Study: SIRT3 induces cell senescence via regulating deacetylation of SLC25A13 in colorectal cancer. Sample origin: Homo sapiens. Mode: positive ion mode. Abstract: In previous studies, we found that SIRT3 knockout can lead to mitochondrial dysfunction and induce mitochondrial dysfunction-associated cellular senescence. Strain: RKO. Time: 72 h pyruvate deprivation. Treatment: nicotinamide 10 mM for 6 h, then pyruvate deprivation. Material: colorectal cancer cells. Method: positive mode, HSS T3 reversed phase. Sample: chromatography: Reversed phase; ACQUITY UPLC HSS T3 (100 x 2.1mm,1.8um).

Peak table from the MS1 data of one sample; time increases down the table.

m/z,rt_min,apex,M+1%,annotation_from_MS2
218.2104,9.06,1.3e7,12,
143.1173,9.07,5.3e6,-,
309.1251,9.22,9.8e6,18,C15H21N2O3S+
410.1358,9.29,6.8e6,21,C18H24N3O6S+
331.2031,9.39,1.1e7,17,C16H31N2O3S+
353.1146,9.40,6.1e7,17,
84.0811,9.45,2.8e7,-,C5H10N+
84.0810,9.60,2.5e7,-,C5H10N+
246.2415,9.66,1.1e8,15,C14H32NO2+
83.0606,9.70,1.7e7,-,
202.2155,9.70,8.6e6,13,
262.2363,9.74,1.2e7,14,
154.9895,9.92,1.5e7,-,
98.5121,9.97,9.5e6,-,
171.1484,10.02,4.2e7,10,C9H19N2O+
152.0157,10.11,5.4e6,7,
130.0494,10.15,7.2e6,-,
84.0810,10.16,2.9e7,-,C5H10N+
274.2725,10.21,8.8e8,17,
84.0810,10.23,3.5e7,-,C5H10N+
301.2832,10.23,5.5e6,16,
230.2467,10.24,9.2e7,14,
110.0200,10.24,3.3e7,-,
318.2985,10.24,1.7e7,18,
290.2674,10.28,8.6e7,17,C16H36NO3+
480.3061,10.28,1.4e7,26,LPE 18:1; C23H46NO7P [M+H]+
111.0203,10.28,8.9e6,-,
335.1041,10.34,2.7e7,18,Penicillin G; C16H18N2O4S [M+H]+
272.2569,10.34,2.2e7,18,C16H34NO2+
160.0419,10.34,2.2e7,6,
176.0697,10.34,1.2e7,10,C10H10NO2+
113.9634,10.35,1.2e7,-,
357.0859,10.35,1.2e7,16,
109.0222,10.35,5.8e6,7,
215.5285,10.35,5.7e6,21,
110.0199,10.37,8.3e7,-,
154.9895,10.37,4.2e7,4,
98.5120,10.37,2.2e7,-,
182.9843,10.37,1.2e7,-,
89.5068,10.37,7.7e6,-,
